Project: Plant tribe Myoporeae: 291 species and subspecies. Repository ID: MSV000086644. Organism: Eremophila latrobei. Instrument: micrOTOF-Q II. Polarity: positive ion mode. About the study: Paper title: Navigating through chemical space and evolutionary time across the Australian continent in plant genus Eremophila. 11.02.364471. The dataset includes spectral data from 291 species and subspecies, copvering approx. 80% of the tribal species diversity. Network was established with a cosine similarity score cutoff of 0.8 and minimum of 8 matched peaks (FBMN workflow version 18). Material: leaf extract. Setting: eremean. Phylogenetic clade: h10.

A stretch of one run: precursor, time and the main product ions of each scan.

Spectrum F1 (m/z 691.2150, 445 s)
[691.219, 4]
[348.080, 18]
[347.075, 100]
[345.154, 25]
[327.147, 11]
[309.132, 6]
[183.102, 42]
[166.095, 4]
[165.090, 34]
[137.098, 11]
[109.098, 4]
[81.071, 22]
[79.053, 6]
[75.043, 13]

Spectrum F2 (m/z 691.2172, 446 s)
[348.075, 24]
[347.076, 100]
[345.150, 23]
[327.144, 17]
[309.167, 5]
[309.130, 6]
[184.108, 6]
[183.101, 42]
[165.089, 41]
[137.095, 13]
[107.050, 7]
[81.070, 19]
[79.053, 5]
[75.044, 13]

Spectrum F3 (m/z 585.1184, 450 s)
[351.102, 10]
[210.075, 4]
[208.069, 5]
[207.065, 71]
[189.056, 28]
[181.051, 15]
[138.057, 8]
[137.060, 100]

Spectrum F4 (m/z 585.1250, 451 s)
[479.279, 4]
[351.103, 6]
[219.057, 4]
[208.072, 8]
[207.124, 4]
[207.066, 51]
[189.057, 20]
[181.052, 19]
[167.095, 6]
[138.101, 4]
[138.061, 10]
[137.060, 100]

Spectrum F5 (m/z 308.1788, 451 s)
[290.184, 7]
[234.116, 14]
[208.134, 21]
[207.122, 14]
[206.120, 67]
[190.120, 14]
[188.113, 6]
[135.124, 7]
[126.055, 30]
[125.060, 10]
[97.066, 7]
[83.049, 100]
[81.069, 14]
[79.054, 8]

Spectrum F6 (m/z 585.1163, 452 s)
[351.104, 14]
[219.071, 5]
[208.111, 5]
[208.070, 9]
[207.065, 70]
[190.061, 5]
[189.058, 26]
[181.052, 18]
[145.052, 6]
[138.062, 8]
[137.058, 100]
[109.034, 5]

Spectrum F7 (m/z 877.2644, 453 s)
[370.117, 3]
[369.189, 4]
[369.119, 28]
[289.087, 2]
[225.072, 3]
[219.120, 2]
[208.072, 10]
[207.165, 3]
[207.066, 100]
[177.052, 4]
[175.036, 3]
[150.850, 2]

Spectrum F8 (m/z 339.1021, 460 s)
[201.136, 5]
[195.061, 5]
[178.057, 12]
[177.055, 100]
[160.108, 5]
[145.028, 37]
[97.027, 11]
[81.030, 5]

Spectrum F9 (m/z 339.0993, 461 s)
[291.102, 5]
[195.064, 5]
[178.060, 14]
[177.055, 100]
[146.040, 6]
[145.030, 43]
[118.083, 4]
[117.033, 7]
[97.031, 12]

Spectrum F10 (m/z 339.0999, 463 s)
[178.060, 13]
[177.055, 100]
[145.030, 33]
[117.039, 4]
[97.027, 7]
[89.038, 6]

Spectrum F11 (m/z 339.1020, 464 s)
[279.106, 5]
[178.059, 9]
[177.054, 100]
[146.032, 7]
[145.030, 31]
[117.027, 8]
[109.065, 6]
[97.031, 13]
[95.066, 4]
[83.048, 5]

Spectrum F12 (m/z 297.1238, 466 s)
[163.104, 9]
[163.085, 6]
[163.036, 8]
[149.056, 6]
[135.117, 6]
[125.059, 11]
[123.046, 6]
[121.101, 6]
[121.064, 11]
[95.086, 6]
[93.069, 7]
[91.057, 6]
[83.048, 100]
[69.032, 9]
